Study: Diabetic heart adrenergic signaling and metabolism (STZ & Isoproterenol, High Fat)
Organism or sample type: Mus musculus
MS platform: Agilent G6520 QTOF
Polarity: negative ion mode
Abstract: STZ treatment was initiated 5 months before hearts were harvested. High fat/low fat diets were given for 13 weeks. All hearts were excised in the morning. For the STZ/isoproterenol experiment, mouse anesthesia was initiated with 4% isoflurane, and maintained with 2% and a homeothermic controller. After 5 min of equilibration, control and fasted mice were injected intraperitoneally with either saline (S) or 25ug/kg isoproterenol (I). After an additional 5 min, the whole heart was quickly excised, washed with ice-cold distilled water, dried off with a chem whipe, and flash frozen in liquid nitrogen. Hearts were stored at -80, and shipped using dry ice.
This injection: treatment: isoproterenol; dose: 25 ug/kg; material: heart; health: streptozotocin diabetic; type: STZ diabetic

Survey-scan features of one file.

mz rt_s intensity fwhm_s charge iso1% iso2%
269.232 387 8.7e2 6 - - -
167.098 388 1.1e3 19 - - -
753.443 388 1.0e3 30 - - -
328.217 388 8.6e2 9 - - -
146.016 389 1.0e3 6 - - -
127.043 389 9.3e2 22 - - -
137.016 390 2.5e3 15 - - -
751.516 390 1.9e3 104 - - -
764.506 390 8.5e2 11 - - -
378.073 391 2.3e3 127 - - -
875.568 391 1.3e3 32 - - -
847.573 391 9.3e2 16 - - -
289.041 392 8.6e2 5 - - -
700.500 392 8.4e2 44 - - -
763.503 393 1.6e3 19 - - -
479.155 393 9.4e2 35 - - -
851.551 394 4.5e3 80 - - -
239.055 394 1.0e3 22 - - -
171.094 395 4.6e3 24 - - -
813.511 395 1.0e3 42 - - -
238.065 395 9.4e2 9 - - -
256.080 396 1.2e3 38 - - -
695.438 396 1.0e3 28 - - -
407.143 396 9.3e2 15 - - -
887.591 397 1.5e3 75 - - -
764.496 397 8.7e2 5 1 47 -
876.558 398 1.7e3 32 - - -
892.562 398 1.1e3 37 - - -
727.485 398 9.1e2 12 - - -
359.102 398 8.4e2 56 - - -
465.138 399 1.3e3 20 - - -
746.477 399 9.9e2 49 - - -
128.027 400 2.4e3 166 - - -
812.509 400 1.6e3 63 - - -
271.087 400 1.3e3 48 - - -
238.061 400 1.1e3 18 - - -
177.032 400 8.8e2 16 - - -
138.014 401 1.5e3 31 - - -
221.058 401 1.5e3 50 - - -
730.457 401 1.2e3 81 - - -
846.564 402 2.7e3 67 - - -
757.525 402 1.8e3 73 - - -
871.581 402 1.3e3 35 1 73 -
646.283 402 9.9e2 8 1 49 -
726.480 402 9.3e2 6 - - -
698.460 404 3.6e3 63 - - -
789.509 404 3.0e3 157 - - -
465.146 404 1.0e3 16 - - -
852.544 405 4.8e3 88 - - -
882.510 405 1.4e3 22 - - -
855.517 405 1.3e3 27 - - -
744.504 405 1.1e3 80 - - -
764.505 405 9.6e2 13 - - -
697.454 406 4.9e3 72 - - -
847.567 406 1.3e3 25 - - -
208.017 406 9.8e2 12 - - -
803.531 406 8.6e2 48 - - -
294.057 406 8.4e2 60 - - -
824.538 407 3.4e3 51 - - -
888.589 407 9.6e2 68 - - -
242.067 408 3.0e3 79 - - -
671.441 408 2.1e3 72 1 49 -
727.495 408 1.0e3 7 - - -
173.084 409 2.6e3 48 - - -
827.524 410 3.0e3 89 - - -
170.996 410 1.7e3 73 - - -
796.508 410 1.6e3 51 - - -
731.465 410 9.2e2 46 - - -
752.512 410 8.8e2 73 - - -
878.561 411 2.9e3 57 1 80 -
171.124 411 8.3e2 5 - - -
822.519 412 2.4e3 58 - - -
769.525 412 9.5e2 29 - - -
756.522 413 3.6e3 71 - - -
645.279 414 3.3e3 34 1 33 -
699.464 415 1.2e3 64 - - -
341.155 415 9.5e2 10 - - -
465.137 415 9.5e2 8 - - -
727.503 415 9.0e2 9 - - -
680.592 415 8.6e2 38 - - -
208.056 416 1.1e3 27 - - -
157.111 416 1.1e3 68 - - -
880.557 417 1.4e3 36 - - -
877.562 417 8.7e2 6 - - -
937.597 418 1.3e3 48 - - -
726.490 418 1.2e3 32 - - -
823.527 418 9.6e2 35 - - -
821.512 419 4.9e3 51 - - -
723.470 419 1.4e3 87 - - -
759.490 419 1.3e3 40 1 69 -
129.083 419 1.1e3 16 - - -
853.546 420 2.5e3 74 - - -
748.475 420 1.2e3 18 - - -
856.518 420 1.1e3 25 - - -
700.498 420 9.2e2 41 - - -
270.194 421 3.2e3 23 - - -
738.479 421 1.7e3 84 - - -
316.102 421 1.5e3 78 - - -
854.531 422 2.6e3 66 - - -
329.233 422 1.3e3 32 - - -
814.515 422 1.3e3 58 - - -
782.535 422 1.3e3 71 - - -
938.599 422 8.9e2 36 1 44 -
801.516 423 1.2e3 27 - - -
247.032 423 1.0e3 63 - - -
881.495 424 3.3e3 60 - - -
292.059 424 2.0e3 42 - - -
880.545 424 1.3e3 28 - - -
791.520 425 1.0e3 57 - - -
764.506 425 8.4e2 11 - - -
693.421 426 1.0e3 40 - - -
175.080 427 1.6e3 13 - - -
289.044 427 1.0e3 78 - - -
724.475 427 9.3e2 62 - - -
825.545 428 1.8e3 40 - - -
855.528 428 1.3e3 30 - - -
800.519 429 2.1e3 75 1 53 -
329.234 430 1.4e3 11 - - -
803.528 430 1.1e3 69 - - -
309.206 430 1.0e3 32 - - -
882.497 431 1.8e3 61 - - -
769.522 431 1.0e3 28 - - -
796.507 432 1.4e3 26 - - -
163.031 432 1.3e3 28 - - -
678.226 432 1.1e3 26 - - -
641.247 433 1.7e3 31 - - -
907.503 433 1.0e3 34 - - -
240.009 433 9.7e2 33 - - -
202.038 434 2.0e3 54 - - -
829.527 434 1.4e3 90 - - -
120.031 434 1.0e3 80 - - -
253.203 435 9.4e2 86 - - -
139.976 436 4.1e3 39 - - -
356.203 436 2.5e3 21 1 31 -
238.013 436 2.1e3 48 - - -
407.138 436 1.2e3 36 - - -
392.178 436 1.1e3 14 - - -
684.572 436 9.4e2 166 - - -
759.482 436 9.3e2 23 - - -
679.223 437 1.8e3 28 - - -
841.530 437 1.5e3 33 - - -
726.502 437 1.1e3 29 - - -
215.021 437 8.8e2 59 - - -
677.222 438 3.5e3 25 - - -
657.251 438 1.6e3 24 1 34 57
828.527 439 2.5e3 101 - - -
329.230 439 1.6e3 45 - - -
802.527 440 2.1e3 87 - - -
211.069 440 1.9e3 69 - - -
194.038 440 1.8e3 21 - - -
766.511 440 1.3e3 50 - - -
838.523 440 1.0e3 59 - - -
309.263 440 1.0e3 11 - - -
163.030 440 9.9e2 17 - - -
130.051 441 3.9e3 5 - - -
479.156 441 9.1e2 85 - - -
620.572 442 1.2e3 33 - - -
855.541 442 1.2e3 17 - - -
331.249 442 9.2e2 62 - - -
391.269 443 9.1e2 46 - - -
682.567 445 8.3e2 7 - - -
598.283 446 1.0e3 21 - - -
617.248 447 9.6e2 30 - - -
746.488 447 8.6e2 11 - - -
642.533 448 1.3e3 157 - - -
258.908 448 1.1e3 51 - - -
879.560 448 8.6e2 23 - - -
778.532 449 1.3e3 139 - - -
441.114 450 3.5e3 83 - - -
854.530 450 2.1e3 14 - - -
381.354 450 8.7e2 25 - - -
658.549 452 1.1e3 161 - - -
769.510 452 9.0e2 15 - - -
272.172 453 1.4e3 14 - - -
739.485 453 1.1e3 75 - - -
130.049 454 2.2e3 11 - - -
851.548 454 1.3e3 9 - - -
806.509 454 1.2e3 5 - - -
764.499 454 1.0e3 34 - - -
653.222 455 8.7e2 18 - - -
256.178 456 1.8e3 9 - - -
805.486 456 1.5e3 10 - - -
635.185 456 1.3e3 76 - - -
752.514 456 9.1e2 23 - - -
256.222 457 2.2e3 63 - - -
620.572 457 1.1e3 51 - - -
247.030 457 1.1e3 52 - - -
895.554 457 8.4e2 10 - - -
157.077 458 1.3e3 29 - - -
599.210 459 1.9e3 48 - - -
154.937 460 1.4e3 128 - - -
171.093 460 1.3e3 66 - - -
598.487 460 1.0e3 10 - - -
465.119 460 9.2e2 7 - - -
173.101 461 3.3e3 8 - - -
165.045 461 2.8e3 14 1 17 -
880.517 461 1.1e3 16 - - -
407.143 461 8.5e2 19 - - -
443.112 462 1.5e3 90 1 35 -
134.052 463 1.5e3 16 - - -
